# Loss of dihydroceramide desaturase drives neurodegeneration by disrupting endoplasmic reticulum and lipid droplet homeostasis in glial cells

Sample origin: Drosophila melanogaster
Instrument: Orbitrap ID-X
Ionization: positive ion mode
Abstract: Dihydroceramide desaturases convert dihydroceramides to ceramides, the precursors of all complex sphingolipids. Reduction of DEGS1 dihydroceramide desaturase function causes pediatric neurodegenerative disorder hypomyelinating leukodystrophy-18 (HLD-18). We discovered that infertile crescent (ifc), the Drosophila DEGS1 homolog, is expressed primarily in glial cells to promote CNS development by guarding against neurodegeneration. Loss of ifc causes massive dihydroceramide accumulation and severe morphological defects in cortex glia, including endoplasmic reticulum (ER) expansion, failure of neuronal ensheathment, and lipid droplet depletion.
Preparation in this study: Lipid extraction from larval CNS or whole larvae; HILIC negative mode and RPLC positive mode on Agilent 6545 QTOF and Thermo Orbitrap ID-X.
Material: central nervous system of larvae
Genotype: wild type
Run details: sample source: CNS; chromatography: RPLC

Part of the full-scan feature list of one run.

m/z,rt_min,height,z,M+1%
959.874,23.14,3.8e4,-,-
1143.368,23.14,3.2e4,1,114
963.706,23.15,4.0e4,-,-
544.346,23.15,2.5e4,-,-
782.723,23.16,5.8e4,1,49
919.715,23.16,5.4e4,1,55
954.848,23.16,3.9e4,-,-
573.359,23.16,2.5e4,-,-
925.797,23.17,1.4e5,-,-
836.769,23.17,5.5e4,-,-
939.813,23.17,4.9e4,1,46
811.758,23.17,2.5e4,-,-
988.718,23.17,2.4e4,-,-
955.851,23.18,2.9e4,-,-
808.739,23.20,6.6e4,1,58
593.442,23.20,3.2e4,-,-
837.773,23.20,3.0e4,-,-
1236.341,23.22,4.3e4,-,-
834.754,23.22,8.6e4,1,65
862.785,23.23,7.3e4,1,60
888.801,23.25,8.3e4,1,56
521.829,23.26,2.5e4,-,-
631.894,23.27,2.9e4,-,-
860.770,23.28,9.1e4,1,70
886.786,23.28,4.1e4,-,-
914.817,23.28,3.0e4,-,-
825.770,23.36,5.4e4,-,-
866.816,23.37,3.0e4,-,-
1216.385,23.37,2.7e4,1,84
796.739,23.37,1.2e5,1,45
801.694,23.37,2.6e4,-,-
906.848,23.39,1.8e5,1,68
843.684,23.39,2.9e4,1,67
880.832,23.39,2.5e4,-,-
869.699,23.40,1.3e5,1,49
889.797,23.40,1.1e5,1,49
912.687,23.40,2.8e4,-,-
938.703,23.41,6.8e4,1,50
911.684,23.41,2.5e4,-,-
637.970,23.42,2.5e4,-,-
575.503,23.43,2.8e4,-,-
778.590,23.44,3.0e4,-,-
895.715,23.44,1.6e5,1,67
1322.376,23.44,1.2e5,1,57
1346.430,23.44,4.1e4,1,105
890.817,23.44,3.9e4,-,-
1333.415,23.44,2.9e4,-,-
914.817,23.45,2.5e4,-,-
916.833,23.46,4.5e4,1,81
1334.415,23.46,4.0e4,1,66
1311.361,23.46,2.9e4,-,-
931.849,23.46,8.1e4,-,-
915.813,23.46,8.1e4,1,48
305.134,23.46,3.5e4,-,-
1324.375,23.46,3.0e4,-,-
964.718,23.47,6.7e4,1,56
937.699,23.47,2.4e4,-,-
927.813,23.48,1.2e5,-,-
941.828,23.48,2.8e4,1,73
957.867,23.48,2.8e4,-,-
921.731,23.49,4.2e4,1,70
956.864,23.49,2.5e4,-,-
810.754,23.55,6.5e4,1,61
838.785,23.56,5.4e4,1,59
836.770,23.58,7.0e4,1,53
864.800,23.58,5.0e4,1,64
891.820,23.59,3.9e4,-,-
862.785,23.60,6.9e4,1,75
888.801,23.60,2.8e4,1,72
890.817,23.61,6.2e4,-,-
1421.450,23.63,4.2e4,-,-
1407.434,23.65,2.9e4,-,-
1422.449,23.66,3.9e4,1,98
1420.449,23.66,3.0e4,-,-
894.848,23.73,4.5e4,1,57
824.770,23.74,1.3e5,1,55
829.725,23.74,2.5e4,1,71
871.715,23.74,2.5e4,-,-
934.879,23.75,1.4e5,1,54
855.741,23.75,1.4e5,1,60
908.863,23.75,3.8e4,-,-
897.731,23.75,6.0e4,1,62
917.829,23.76,4.8e4,1,58
933.864,23.76,3.9e4,-,-
972.895,23.77,1.1e5,1,77
907.772,23.77,8.9e4,-,-
929.829,23.78,4.9e4,-,-
986.911,23.79,8.0e4,1,81
908.776,23.80,6.3e4,-,-
1495.468,23.81,3.8e4,1,88
1465.416,23.82,1.6e5,1,135
1432.385,23.83,3.6e4,1,46
838.785,23.85,4.4e4,1,56
219.127,23.85,2.7e4,-,-
864.801,23.86,3.0e4,-,-
867.820,23.86,2.6e4,-,-
866.816,23.89,3.6e4,-,-
936.894,24.03,2.6e4,1,52
883.772,24.04,2.7e4,-,-
880.831,24.05,9.0e4,1,53
962.910,24.05,3.5e4,-,-
878.817,24.06,1.4e5,1,59
852.801,24.06,8.7e4,1,66
906.847,24.06,1.0e5,1,76
974.910,24.06,4.0e4,1,66
932.864,24.07,1.0e5,1,67
948.895,24.07,3.6e4,1,66
904.832,24.08,1.4e5,1,73
909.788,24.08,2.9e4,1,43
909.867,24.33,3.9e4,-,-
880.832,24.34,6.9e4,1,76
908.863,24.35,6.0e4,-,-
225.209,24.41,4.1e4,-,-
225.209,24.47,4.2e4,-,-
225.209,24.53,5.1e4,-,-
225.209,24.58,5.0e4,-,-
936.895,24.58,4.6e4,1,69
908.864,24.59,5.8e4,1,73
225.209,24.65,4.9e4,-,-
936.895,24.84,2.6e4,1,48
890.890,25.12,4.8e4,1,52
225.209,25.21,1.0e5,-,-
208.181,25.34,3.3e4,-,-
225.209,25.46,9.3e4,-,-
225.209,25.49,7.5e4,-,-
225.209,25.54,8.2e4,-,-
225.209,25.66,7.7e4,-,-
225.209,25.75,9.3e4,-,-
225.209,25.83,7.5e4,-,-
225.209,25.87,8.3e4,-,-
225.209,25.93,7.7e4,-,-
225.209,25.94,7.9e4,-,-
